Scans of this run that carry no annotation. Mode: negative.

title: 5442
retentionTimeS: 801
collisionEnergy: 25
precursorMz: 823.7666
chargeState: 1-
mz: [580.3924,457.0870,726.0738,420.1686]
int: [1.00,0.26,0.23,0.23]

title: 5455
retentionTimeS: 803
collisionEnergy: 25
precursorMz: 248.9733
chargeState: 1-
mz: [248.9732,112.9844]
int: [1.00,0.03]

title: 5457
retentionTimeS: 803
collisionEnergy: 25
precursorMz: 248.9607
mz: [112.9844]
int: [1.00]

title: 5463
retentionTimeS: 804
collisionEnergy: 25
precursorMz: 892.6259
mz: [78.9174,871.5372]
int: [1.00,0.02]

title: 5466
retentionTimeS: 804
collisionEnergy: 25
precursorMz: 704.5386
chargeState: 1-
mz: [80.9154,78.9167,296.8886,484.1323,255.3071,78.9209,305.3434,342.1988,365.2069]
int: [1.00,0.11,0.05,0.04,0.04,0.03,0.03,0.03,0.03]

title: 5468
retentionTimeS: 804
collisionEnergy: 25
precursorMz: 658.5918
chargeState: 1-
mz: [97.4754,97.4818,183.9417,139.7032,99.2611,80.2504,114.9986]
int: [1.00,0.90,0.46,0.42,0.42,0.42,0.40]

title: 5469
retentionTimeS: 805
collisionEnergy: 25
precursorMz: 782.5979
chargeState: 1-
mz: [115.9194,158.9747,100.9323,306.9208,374.9054,238.9321,401.4280,270.0508,237.1512,110.0834]
int: [1.00,0.88,0.37,0.05,0.04,0.04,0.04,0.03,0.03,0.03]

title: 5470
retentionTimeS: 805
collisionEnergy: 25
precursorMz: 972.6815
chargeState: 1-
mz: [115.9195,158.9747,100.9323,432.2562,229.9579]
int: [1.00,0.93,0.37,0.02,0.02]

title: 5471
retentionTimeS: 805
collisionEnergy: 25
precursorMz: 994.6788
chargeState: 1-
mz: [112.9844,180.9721]
int: [1.00,0.08]

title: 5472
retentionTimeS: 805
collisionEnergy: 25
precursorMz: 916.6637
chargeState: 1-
mz: [102.9555,436.1227,448.3325,643.5269,509.4434]
int: [1.00,0.04,0.04,0.04,0.04]

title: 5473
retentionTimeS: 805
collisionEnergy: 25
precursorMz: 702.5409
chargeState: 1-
mz: [78.9174,535.8098,113.1418,127.9544,171.8491]
int: [1.00,0.04,0.03,0.03,0.03]

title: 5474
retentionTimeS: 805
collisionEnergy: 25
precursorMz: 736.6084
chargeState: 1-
mz: [112.9843,498.3558,224.7719,271.0120,150.0775]
int: [1.00,0.07,0.07,0.07,0.06]

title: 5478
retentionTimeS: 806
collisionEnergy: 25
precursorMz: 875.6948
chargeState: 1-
mz: [97.4797,327.3726,638.9375,108.5903,81.4244]
int: [1.00,0.39,0.37,0.32,0.29]

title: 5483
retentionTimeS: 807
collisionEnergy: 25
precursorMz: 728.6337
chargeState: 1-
mz: [78.9174,281.2487,80.9150,578.8629,514.6784]
int: [1.00,0.32,0.27,0.22,0.22]

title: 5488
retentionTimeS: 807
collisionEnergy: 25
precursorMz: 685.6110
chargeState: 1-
mz: [422.1568,345.7238,111.9912,231.1264,103.8896,528.4316,258.2310,301.8015,147.9488]
int: [1.00,0.96,0.95,0.93,0.89,0.86,0.80,0.78,0.75]

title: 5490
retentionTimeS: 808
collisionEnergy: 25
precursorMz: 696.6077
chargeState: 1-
mz: [110.9389,650.9660,365.1125,345.3612,162.0500,101.0146]
int: [1.00,0.94,0.89,0.86,0.70,0.62]

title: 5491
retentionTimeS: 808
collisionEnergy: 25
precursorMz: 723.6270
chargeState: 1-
mz: [649.7268,103.8799,201.8116]
int: [1.00,0.90,0.85]

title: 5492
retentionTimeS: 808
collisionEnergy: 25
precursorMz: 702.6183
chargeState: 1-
mz: [78.9175,226.9663,548.7007,686.6577,486.7440,130.9046,440.1993]
int: [1.00,0.20,0.19,0.18,0.17,0.16,0.15]

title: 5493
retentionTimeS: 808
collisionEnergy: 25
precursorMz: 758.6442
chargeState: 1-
mz: [722.6670,378.7880,412.9588,758.6534,94.0966,660.7060,237.1256]
int: [1.00,0.29,0.28,0.28,0.27,0.26,0.26]

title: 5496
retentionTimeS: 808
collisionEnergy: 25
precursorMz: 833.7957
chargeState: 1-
mz: [97.4785,746.7620,349.0121,93.3080,320.0828,85.2314,112.2260,124.2475]
int: [1.00,0.38,0.25,0.24,0.23,0.23,0.23,0.22]

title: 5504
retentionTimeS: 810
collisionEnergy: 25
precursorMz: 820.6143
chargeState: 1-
mz: [115.9195,158.9744,100.9320,126.9633,521.8837,197.9069,203.7779]
int: [1.00,0.98,0.19,0.15,0.14,0.13,0.12]

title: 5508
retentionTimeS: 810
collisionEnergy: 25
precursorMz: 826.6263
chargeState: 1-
mz: [158.9746,115.9196,580.3450,279.2324,100.9318,580.4402,281.2481,367.3594,127.0877,564.3002,99.8728,256.7689]
int: [1.00,0.86,0.31,0.31,0.30,0.28,0.25,0.20,0.15,0.15,0.14,0.13]

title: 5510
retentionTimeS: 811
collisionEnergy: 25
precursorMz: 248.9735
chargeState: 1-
mz: [248.9732,112.9844]
int: [1.00,0.02]

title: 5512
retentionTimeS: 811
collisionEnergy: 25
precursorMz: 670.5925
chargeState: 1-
mz: [388.1307,646.1029,540.4217,355.7374,482.5113,189.8076,352.1013,138.8737,128.1687]
int: [1.00,0.98,0.92,0.92,0.89,0.87,0.84,0.84,0.77]

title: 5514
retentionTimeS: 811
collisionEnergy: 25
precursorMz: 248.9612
mz: [112.9844]
int: [1.00]

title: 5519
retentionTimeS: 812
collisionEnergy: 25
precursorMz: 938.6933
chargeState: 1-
mz: [112.9843,580.3784,423.3094,245.8398,371.6933]
int: [1.00,0.20,0.07,0.06,0.06]

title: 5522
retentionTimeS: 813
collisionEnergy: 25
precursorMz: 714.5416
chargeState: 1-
mz: [78.9175,238.9312,306.9183,668.6476,102.9551,705.6795,595.0889,670.6763,176.1637,360.1570]
int: [1.00,0.07,0.05,0.04,0.03,0.03,0.03,0.03,0.02,0.02]

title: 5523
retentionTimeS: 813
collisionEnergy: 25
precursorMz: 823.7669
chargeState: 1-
mz: [821.5819,576.3015,230.0677,153.0214,105.9140,141.9598]
int: [1.00,0.97,0.95,0.80,0.80,0.73]

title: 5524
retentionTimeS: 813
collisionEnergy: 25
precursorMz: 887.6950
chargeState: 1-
mz: [160.0056,279.0488,371.7999,308.7932]
int: [1.00,0.99,0.96,0.94]

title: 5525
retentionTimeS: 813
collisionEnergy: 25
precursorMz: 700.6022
mz: [664.6264,281.2473,193.2253,665.5841,556.0098,264.9825,166.1261,93.8823]
int: [1.00,0.71,0.47,0.44,0.44,0.44,0.42,0.39]

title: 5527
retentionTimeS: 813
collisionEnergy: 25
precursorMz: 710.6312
mz: [664.6256,477.5653,78.9046,164.1676]
int: [1.00,0.07,0.06,0.06]

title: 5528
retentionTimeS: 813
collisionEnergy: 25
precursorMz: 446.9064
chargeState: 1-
mz: [174.9553,242.9432,287.2051,336.1983,365.9538,217.9673]
int: [1.00,0.30,0.10,0.09,0.09,0.08]

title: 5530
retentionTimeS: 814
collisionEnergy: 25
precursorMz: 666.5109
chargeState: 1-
mz: [241.2171,152.9949,288.2925,377.2092,580.4094,666.5162,78.9573,395.2206,509.5578,576.9300,531.5230,217.9793,603.0995,148.0149,297.9455]
int: [1.00,0.33,0.32,0.30,0.30,0.20,0.17,0.16,0.13,0.12,0.11,0.11,0.11,0.11,0.10]

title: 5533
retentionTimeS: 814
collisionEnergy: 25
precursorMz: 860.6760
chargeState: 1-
mz: [860.6702,800.6758,112.9840,316.9488,480.5562,732.0311,86.9556,248.9618,279.8909,223.1830]
int: [1.00,0.91,0.57,0.44,0.31,0.30,0.30,0.29,0.27,0.27]

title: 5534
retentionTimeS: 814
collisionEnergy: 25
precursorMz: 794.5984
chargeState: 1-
mz: [115.9194,158.9746,100.9320,765.7264,173.8169,177.9957]
int: [1.00,0.86,0.36,0.07,0.05,0.05]

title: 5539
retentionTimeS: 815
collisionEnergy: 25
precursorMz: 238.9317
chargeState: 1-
mz: [102.9556,112.9844,195.1391,199.1992]
int: [1.00,0.10,0.06,0.05]

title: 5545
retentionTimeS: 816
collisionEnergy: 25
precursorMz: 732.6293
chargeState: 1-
mz: [696.6534,457.4038,264.9301,331.9149,416.2737,152.0176]
int: [1.00,0.12,0.12,0.12,0.12,0.11]

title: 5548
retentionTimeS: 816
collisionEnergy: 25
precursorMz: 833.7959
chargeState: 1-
mz: [746.7629,734.7703,531.1411,174.0726,222.8700]
int: [1.00,0.71,0.62,0.56,0.52]

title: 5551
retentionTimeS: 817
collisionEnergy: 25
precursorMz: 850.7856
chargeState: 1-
mz: [306.9195,476.9431,210.9757,129.1573,317.0296]
int: [1.00,0.66,0.66,0.62,0.60]

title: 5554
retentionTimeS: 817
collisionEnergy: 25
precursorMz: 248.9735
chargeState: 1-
mz: [248.9732,112.9844]
int: [1.00,0.02]

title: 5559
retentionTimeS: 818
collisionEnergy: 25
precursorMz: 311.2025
mz: [311.1991,174.9555,149.0964,146.9598,170.1104]
int: [1.00,0.71,0.19,0.09,0.05]

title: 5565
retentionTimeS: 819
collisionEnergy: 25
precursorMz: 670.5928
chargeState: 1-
mz: [474.8634,172.9826,487.0773,365.3274,144.9312,278.0649]
int: [1.00,0.87,0.77,0.75,0.72,0.66]

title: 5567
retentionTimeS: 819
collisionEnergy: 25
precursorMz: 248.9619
mz: [112.9844]
int: [1.00]

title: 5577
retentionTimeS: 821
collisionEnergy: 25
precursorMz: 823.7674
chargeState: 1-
mz: [539.1798,729.6144,114.1317,260.1006,420.6668,542.6194,260.3121,128.0033,80.9962]
int: [1.00,0.97,0.92,0.90,0.87,0.86,0.82,0.82,0.78]

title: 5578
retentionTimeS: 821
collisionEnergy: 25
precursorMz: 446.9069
mz: [174.9554,242.9426,97.4763,114.9441,212.6523,89.8226,368.4712]
int: [1.00,0.32,0.11,0.10,0.09,0.07,0.07]

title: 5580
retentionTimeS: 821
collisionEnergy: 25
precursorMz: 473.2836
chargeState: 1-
mz: [473.2822,337.2065,253.2733,153.9524]
int: [1.00,0.04,0.04,0.03]

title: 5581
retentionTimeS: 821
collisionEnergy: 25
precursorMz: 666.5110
mz: [241.2166,377.2086,288.2923,152.9948,666.5063,395.2215,78.9573,615.2457,457.4682,235.2029,211.7933,508.1293,118.8415,202.1191]
int: [1.00,0.44,0.38,0.27,0.24,0.22,0.15,0.13,0.13,0.13,0.13,0.12,0.12,0.12]

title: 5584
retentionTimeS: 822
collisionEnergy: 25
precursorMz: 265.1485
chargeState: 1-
mz: [265.1481,219.8461,96.9585,126.0478,145.0212]
int: [1.00,0.12,0.08,0.05,0.04]

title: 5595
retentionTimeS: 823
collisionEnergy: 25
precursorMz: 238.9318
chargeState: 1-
mz: [102.9555,223.0287,195.1387,112.9840]
int: [1.00,0.22,0.11,0.10]

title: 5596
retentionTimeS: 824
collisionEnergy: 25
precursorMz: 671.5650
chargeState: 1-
mz: [580.3951,183.1042,117.1373,155.0225,666.9686,625.2963]
int: [1.00,0.33,0.28,0.27,0.26,0.26]

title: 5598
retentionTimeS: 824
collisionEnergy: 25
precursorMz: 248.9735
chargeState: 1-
mz: [248.9731,112.9844]
int: [1.00,0.03]

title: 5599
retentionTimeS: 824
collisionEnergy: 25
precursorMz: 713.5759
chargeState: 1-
mz: [283.2632,325.7241,188.0837,394.2710,414.3552,286.8167,338.1600]
int: [1.00,0.17,0.16,0.16,0.15,0.15,0.15]

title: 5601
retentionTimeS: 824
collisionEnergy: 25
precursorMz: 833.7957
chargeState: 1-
mz: [734.7576,746.7623,522.3941,371.0229,418.3940,190.2292,154.8164]
int: [1.00,0.78,0.54,0.53,0.48,0.45,0.44]

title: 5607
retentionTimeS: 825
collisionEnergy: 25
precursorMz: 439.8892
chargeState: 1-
mz: [235.9255,97.4781,106.6065,102.9277,128.4318]
int: [1.00,0.47,0.31,0.30,0.28]

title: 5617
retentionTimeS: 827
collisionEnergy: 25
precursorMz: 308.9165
mz: [104.9526,97.4808,112.9840,213.4138,233.4866,89.4871,139.5460,95.5022,188.8951,85.3115]
int: [1.00,0.39,0.18,0.16,0.15,0.14,0.13,0.13,0.12,0.12]

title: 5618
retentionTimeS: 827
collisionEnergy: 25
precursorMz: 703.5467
mz: [580.3516,258.9876,75.9956,262.8197,537.9729,573.5110]
int: [1.00,0.35,0.31,0.29,0.29,0.28]

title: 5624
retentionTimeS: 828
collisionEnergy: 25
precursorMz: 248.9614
mz: [112.9843]
int: [1.00]

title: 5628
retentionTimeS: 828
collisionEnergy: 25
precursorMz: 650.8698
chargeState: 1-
mz: [242.9443,174.9558,310.9323,155.0033,512.1733,217.9485]
int: [1.00,0.86,0.36,0.24,0.22,0.16]

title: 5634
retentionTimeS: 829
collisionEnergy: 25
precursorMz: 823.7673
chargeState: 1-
mz: [545.8607,115.9192,237.7791,405.4735,280.7991,90.0687,144.9784]
int: [1.00,0.99,0.88,0.86,0.82,0.76,0.69]

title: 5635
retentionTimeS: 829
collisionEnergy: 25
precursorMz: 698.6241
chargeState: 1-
mz: [471.0478,521.5311,287.3500,164.9400,261.9730]
int: [1.00,0.99,0.98,0.91,0.88]

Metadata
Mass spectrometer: Thermo Q Exactive Orbitrap
Study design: Targeted lipidomics of RCC4 clear cell renal carcinoma cells comparing STBD1 knockdown with control shRNA cells. The study asks how STBD1 affects lipid composition and lipid droplet metabolism. Runs were acquired in positive and negative ion mode, with pooled QC runs.
Method: negative ion mode
Run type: pooled QC
Sample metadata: sample source: Renal cancer cells (RCC4) Factor Value[Ion; material: Renal cancer cells (RCC4); chromatography: Reversed phase; ACQUITY UPLC CSH C18 (150 x 2.1mm,1.7um)
Dataset: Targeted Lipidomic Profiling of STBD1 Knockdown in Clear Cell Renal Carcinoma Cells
